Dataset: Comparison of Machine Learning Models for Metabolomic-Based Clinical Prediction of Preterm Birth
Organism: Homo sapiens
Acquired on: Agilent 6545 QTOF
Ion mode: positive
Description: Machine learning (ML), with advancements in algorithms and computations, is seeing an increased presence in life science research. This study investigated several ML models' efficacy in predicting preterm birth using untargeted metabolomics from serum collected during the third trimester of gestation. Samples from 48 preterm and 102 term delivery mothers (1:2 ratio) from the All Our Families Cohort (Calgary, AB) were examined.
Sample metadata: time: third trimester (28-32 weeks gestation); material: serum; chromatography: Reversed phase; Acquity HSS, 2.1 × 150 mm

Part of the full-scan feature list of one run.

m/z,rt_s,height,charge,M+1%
176.104,333,6.5e2,-,-
283.151,335,1.8e3,1,14
197.115,335,1.6e3,-,-
208.034,335,1.2e3,-,-
235.153,335,8.9e2,-,-
403.228,335,6.0e2,-,-
160.991,335,3.6e3,-,-
202.017,335,1.9e3,-,-
206.114,335,1.3e3,-,-
101.059,335,9.3e2,-,-
213.073,335,6.5e2,-,-
329.155,336,1.6e3,-,-
253.038,336,6.2e2,-,-
217.989,336,7.4e2,-,-
267.120,336,2.1e3,1,19
231.169,336,8.0e2,-,-
281.098,337,1.1e3,-,-
611.359,337,1.0e3,1,30
249.109,337,4.3e3,1,14
285.166,337,3.1e3,1,15
535.270,337,8.6e2,-,-
235.093,337,9.0e2,-,-
351.110,337,6.0e2,-,-
221.078,338,4.0e3,1,11
271.114,338,2.8e3,1,10
217.081,338,1.7e3,-,-
450.273,338,1.6e3,-,-
307.150,338,1.4e3,-,-
432.200,338,6.5e2,-,-
213.110,338,2.5e3,-,-
275.079,338,2.4e3,-,-
131.001,338,2.2e3,-,-
210.101,338,2.1e3,2,17
99.080,338,1.2e3,-,-
292.070,338,1.1e3,-,-
238.141,338,1.0e3,-,-
155.106,338,6.6e2,-,-
135.554,338,2.2e3,-,-
109.101,338,1.1e3,-,-
191.128,338,9.3e2,-,-
172.027,338,9.3e2,-,-
126.549,338,7.4e2,-,-
337.124,338,7.3e2,-,-
265.140,339,1.8e3,1,17
208.130,339,1.7e3,-,-
177.088,339,1.2e3,-,-
167.118,339,1.7e3,-,-
419.223,339,1.3e3,-,-
303.119,339,9.1e2,-,-
186.221,340,1.0e3,-,-
234.111,340,2.0e3,-,-
273.120,341,6.5e2,-,-
235.130,341,1.1e3,-,-
416.314,341,2.2e3,1,25
122.096,341,6.4e2,-,-
205.083,342,2.8e3,1,9
198.148,342,2.3e3,-,-
181.121,342,7.1e2,-,-
475.205,343,9.4e2,-,-
207.158,343,2.5e3,-,-
239.124,343,1.9e3,-,-
325.155,343,1.4e3,-,-
192.066,344,6.4e2,-,-
287.146,344,2.1e3,1,15
280.164,344,6.7e2,-,-
267.155,345,7.4e2,-,-
463.249,345,1.0e3,-,-
253.140,346,3.7e3,1,14
245.174,346,1.1e3,-,-
224.127,346,6.9e2,-,-
355.125,346,1.5e3,1,21
397.145,347,1.6e3,1,21
387.129,347,6.9e2,-,-
98.984,347,3.4e3,-,-
538.325,347,1.1e3,-,-
311.109,347,7.4e2,-,-
301.118,347,6.9e2,-,-
155.046,347,8.4e2,-,-
246.093,347,6.6e2,-,-
309.225,347,6.1e2,-,-
343.135,348,2.1e3,1,16
257.098,348,8.9e2,-,-
238.141,348,1.6e3,-,-
227.125,348,7.9e2,-,-
591.315,348,6.5e2,-,-
309.129,349,1.9e3,-,-
301.161,349,1.5e3,-,-
507.275,349,8.7e2,-,-
167.085,349,8.3e2,-,-
203.104,349,9.4e2,-,-
228.120,350,4.3e3,-,-
269.099,350,2.0e3,-,-
200.128,350,1.3e3,-,-
274.140,350,9.7e2,-,-
300.215,350,9.5e2,-,-
359.007,350,1.7e3,-,-
206.115,350,1.1e3,-,-
156.068,350,9.2e2,-,-
172.028,351,2.7e3,-,-
237.109,351,2.3e3,-,-
251.088,351,2.1e3,-,-
235.092,351,2.0e3,-,-
188.000,351,1.9e3,-,-
212.097,351,1.1e3,-,-
112.990,351,8.3e2,-,-
223.049,351,8.0e2,-,-
337.093,351,6.9e2,-,-
290.043,351,6.8e2,-,-
482.189,351,4.6e3,1,17
292.069,351,4.2e3,1,9
247.085,351,2.5e3,-,-
434.158,351,2.4e3,1,24
191.128,351,2.3e3,-,-
225.110,351,1.7e3,-,-
71.086,351,1.7e3,-,-
405.205,351,1.6e3,1,19
161.064,351,1.6e3,-,-
218.087,351,1.4e3,2,26
202.113,351,1.4e3,-,-
291.119,351,1.1e3,-,-
229.076,351,9.0e2,-,-
425.211,351,8.1e2,-,-
419.194,351,7.8e2,-,-
343.066,351,7.6e2,-,-
377.046,351,7.2e2,-,-
281.097,351,1.7e3,-,-
297.171,351,1.1e3,-,-
219.098,351,1.0e3,-,-
155.038,351,9.7e2,-,-
295.114,351,9.4e2,-,-
321.122,351,7.5e2,-,-
291.051,351,6.6e2,-,-
99.080,352,3.6e3,-,-
273.109,352,8.7e2,-,-
136.056,352,1.5e3,-,-
203.066,352,1.5e3,-,-
375.233,352,3.6e3,1,19
329.192,352,1.5e3,-,-
351.134,352,1.2e3,-,-
581.349,353,3.1e3,1,24
265.103,353,7.8e2,-,-
194.088,353,7.0e2,-,-
241.104,353,4.7e3,1,10
430.330,354,1.2e3,1,35
241.140,354,1.1e3,-,-
259.151,354,1.5e3,-,-
179.599,354,7.7e2,2,40
129.091,354,6.6e2,-,-
214.075,354,6.3e2,-,-
105.051,355,9.9e2,-,-
240.128,355,7.7e2,-,-
305.135,355,7.6e2,-,-
363.272,355,6.5e2,-,-
227.174,355,6.8e2,-,-
301.117,356,7.1e2,-,-
229.141,356,3.8e3,1,9
355.125,356,2.1e3,1,18
167.085,356,1.0e3,-,-
551.301,356,7.5e2,-,-
243.119,357,6.5e2,-,-
256.168,357,6.4e2,-,-
285.166,357,3.7e3,-,-
279.156,357,1.6e3,-,-
343.171,357,9.0e2,-,-
260.101,357,7.4e2,-,-
105.033,357,7.3e2,-,-
149.060,358,1.8e3,-,-
325.156,358,8.9e2,-,-
625.375,358,2.0e3,-,-
169.086,358,7.9e2,-,-
420.263,358,9.4e2,-,-
327.176,358,8.6e2,-,-
152.016,359,1.4e3,-,-
195.099,360,2.1e3,-,-
139.111,360,7.4e2,-,-
326.193,360,6.3e2,-,-
243.156,360,3.4e3,1,13
144.138,360,1.3e3,-,-
346.195,360,8.1e2,-,-
209.078,360,1.2e3,-,-
262.140,360,1.0e3,-,-
595.328,360,6.3e2,-,-
669.400,361,1.1e3,1,30
318.130,361,7.0e2,-,-
125.541,361,6.3e2,-,-
217.081,361,6.0e2,-,-
295.150,362,1.9e3,-,-
283.114,362,1.6e3,-,-
271.150,363,4.1e3,-,-
149.023,363,2.1e3,-,-
217.046,363,6.9e2,-,-
341.155,363,1.1e3,-,-
203.104,364,4.4e3,1,12
295.189,364,1.1e3,-,-
368.208,364,1.0e3,2,35
181.122,364,6.7e2,-,-
177.148,364,7.2e2,-,-
352.172,364,6.3e2,-,-
111.080,365,1.3e3,-,-
261.108,365,1.1e3,-,-
167.106,365,7.1e2,-,-
285.100,365,8.0e2,-,-
296.183,365,6.8e2,-,-
387.197,365,6.7e2,-,-
369.150,366,3.7e3,1,15
291.117,366,2.1e3,-,-
247.153,366,1.5e3,-,-
143.054,366,1.3e3,-,-
313.161,366,9.7e2,-,-
235.130,366,2.7e3,-,-
163.567,366,1.6e3,-,-
317.192,366,1.5e3,-,-
253.104,366,8.5e2,-,-
251.124,367,2.8e3,1,13
257.135,367,7.4e2,-,-
142.122,367,6.1e2,-,-
257.117,367,6.5e2,-,-
236.127,367,8.5e2,-,-
390.221,367,8.4e2,-,-
337.124,367,8.4e2,-,-
440.314,367,6.6e2,-,-
287.146,368,9.8e2,-,-
172.133,368,9.1e2,-,-
255.119,368,1.9e3,-,-
433.239,368,6.4e2,-,-
194.114,368,6.2e2,-,-
253.140,369,2.2e3,1,13
192.100,369,8.4e2,-,-
231.060,369,6.7e2,-,-
178.086,369,6.3e2,-,-
287.182,370,1.7e3,-,-
339.176,370,9.3e2,-,-
185.117,370,1.5e3,-,-
141.554,370,1.4e3,-,-
295.114,370,6.5e2,-,-
272.161,370,6.0e2,-,-
164.107,370,8.4e2,-,-
285.094,371,3.4e3,-,-
412.234,371,6.5e2,-,-
208.094,372,1.1e3,-,-
347.158,372,9.4e2,-,-
211.093,372,1.8e3,-,-
232.989,372,9.3e2,-,-
125.095,372,8.9e2,-,-
134.546,372,6.4e2,-,-
233.076,373,9.3e2,-,-
254.971,373,7.8e2,-,-
147.080,373,7.3e2,-,-
477.265,373,7.8e2,-,-
318.130,374,9.8e2,-,-
312.177,374,7.7e2,-,-
233.114,374,4.1e3,1,12
209.078,374,9.4e2,-,-
361.218,374,7.8e2,-,-
236.128,375,9.9e2,-,-
241.140,375,7.9e2,-,-
302.231,375,2.0e3,1,17
238.109,375,6.9e2,-,-
595.364,376,4.6e3,1,25
305.134,376,1.5e3,-,-
237.109,376,4.3e3,-,-
180.048,377,1.9e3,-,-
521.291,377,8.0e2,-,-
281.172,377,6.3e2,-,-
355.171,378,7.7e2,-,-
264.156,378,6.0e2,-,-
205.083,378,3.4e3,-,-
186.148,378,7.2e2,-,-
639.391,379,3.0e3,1,32
105.033,379,1.1e3,-,-
289.101,379,1.1e3,-,-
321.130,379,6.2e2,-,-
303.119,379,3.6e3,-,-
255.120,379,2.9e3,1,15
281.135,379,2.5e3,1,14
227.126,379,1.3e3,-,-
242.175,380,1.9e3,-,-
285.166,380,1.2e3,-,-
223.093,380,2.4e3,-,-
261.109,380,1.3e3,-,-
303.083,380,1.1e3,-,-
231.098,380,1.1e3,-,-
179.104,380,6.0e2,-,-
341.155,381,3.4e3,1,14
235.130,381,2.5e3,-,-
565.317,381,9.0e2,-,-
247.093,381,7.5e2,-,-
323.145,381,7.0e2,-,-
499.249,381,2.1e3,1,24
326.981,381,1.8e3,-,-
683.416,381,1.7e3,1,33
353.203,381,1.4e3,-,-
363.215,382,1.5e3,1,34
209.114,383,3.3e3,-,-
252.156,383,2.6e3,-,-
279.155,383,1.7e3,-,-
212.164,383,6.1e2,-,-
235.094,384,1.8e3,-,-
299.145,384,8.5e2,-,-
609.343,384,7.6e2,-,-
222.146,384,3.9e3,-,-
375.216,384,1.6e3,-,-
279.119,384,9.0e2,-,-
351.176,384,6.6e2,-,-
113.560,384,6.1e2,-,-
375.717,385,6.8e2,-,-
727.442,385,8.2e2,1,38
285.130,386,1.7e3,-,-
134.096,386,3.9e3,1,10
252.122,386,3.2e3,-,-
397.229,386,1.8e3,2,40
329.156,386,8.4e2,-,-
653.369,387,6.1e2,-,-
243.156,387,4.4e3,1,14
389.249,387,2.2e3,1,19
122.096,387,1.9e3,-,-
249.109,388,1.6e3,-,-
309.129,388,1.2e3,-,-
195.099,388,1.1e3,-,-
433.276,388,1.8e3,-,-
341.192,388,9.2e2,-,-
495.218,389,6.4e2,-,-
265.103,389,7.8e2,-,-
340.208,389,2.7e3,-,-
246.242,389,2.4e3,1,17
419.242,389,1.3e3,2,42
241.104,390,8.6e2,-,-
124.551,391,8.0e2,-,-
238.177,391,4.8e3,1,14
477.302,391,3.0e3,-,-
339.176,391,2.0e3,1,24
267.155,392,8.5e2,-,-
151.111,392,8.2e2,-,-
302.031,392,7.2e2,-,-
441.255,392,1.1e3,2,48
219.174,392,1.2e3,-,-
107.086,392,7.3e2,-,-
478.304,392,6.1e2,-,-
463.268,393,7.7e2,-,-
157.122,393,6.3e2,-,-
235.094,394,8.9e2,-,-
238.148,394,6.5e2,-,-
178.099,394,1.6e3,-,-
291.119,394,9.6e2,-,-
275.124,394,6.0e2,-,-
263.088,394,7.4e2,-,-
237.145,395,4.7e3,-,-
219.098,395,8.5e2,-,-
521.328,395,4.1e3,1,19
227.103,395,1.2e3,-,-
277.176,395,6.8e2,-,-
121.088,395,3.4e3,-,-
253.140,395,3.0e3,-,-
216.099,396,6.1e2,-,-
267.120,396,3.4e3,1,14
122.096,396,1.9e3,-,-
236.161,396,6.3e2,-,-
263.124,396,2.1e3,-,-
241.140,396,7.6e2,-,-
566.357,397,9.6e2,-,-
261.169,397,1.6e3,-,-
305.134,397,1.4e3,-,-
170.575,397,1.1e3,-,-
287.182,397,1.8e3,-,-
243.158,397,1.7e3,-,-
273.109,397,8.2e2,-,-
565.354,398,4.5e3,-,-
171.138,398,7.9e2,-,-
328.180,398,7.2e2,-,-
331.208,398,3.2e3,1,16
214.143,399,6.3e2,-,-
352.172,399,1.9e3,-,-
285.130,399,1.7e3,-,-
257.136,399,9.0e2,-,-
609.380,400,4.5e3,-,-
281.135,400,1.1e3,-,-
310.198,400,9.8e2,-,-
241.177,400,1.8e3,-,-
369.141,400,6.9e2,-,-
610.383,401,1.0e3,-,-
142.562,401,6.2e2,-,-
311.145,401,9.7e2,-,-
654.409,401,9.7e2,-,-
653.406,402,3.5e3,-,-
313.161,402,2.5e3,1,16
285.166,402,1.7e3,-,-
360.211,402,2.1e3,-,-
375.234,403,2.5e3,1,18
697.432,403,2.1e3,-,-
123.080,403,1.4e3,-,-
223.130,404,6.9e2,-,-
271.114,404,2.0e3,-,-
142.976,404,9.2e2,-,-
360.712,404,6.5e2,-,-
101.950,405,1.2e3,-,-
698.435,405,6.7e2,-,-
238.142,405,6.9e2,-,-
301.161,405,1.6e3,-,-
406.218,406,1.8e3,-,-
207.098,406,1.2e3,-,-
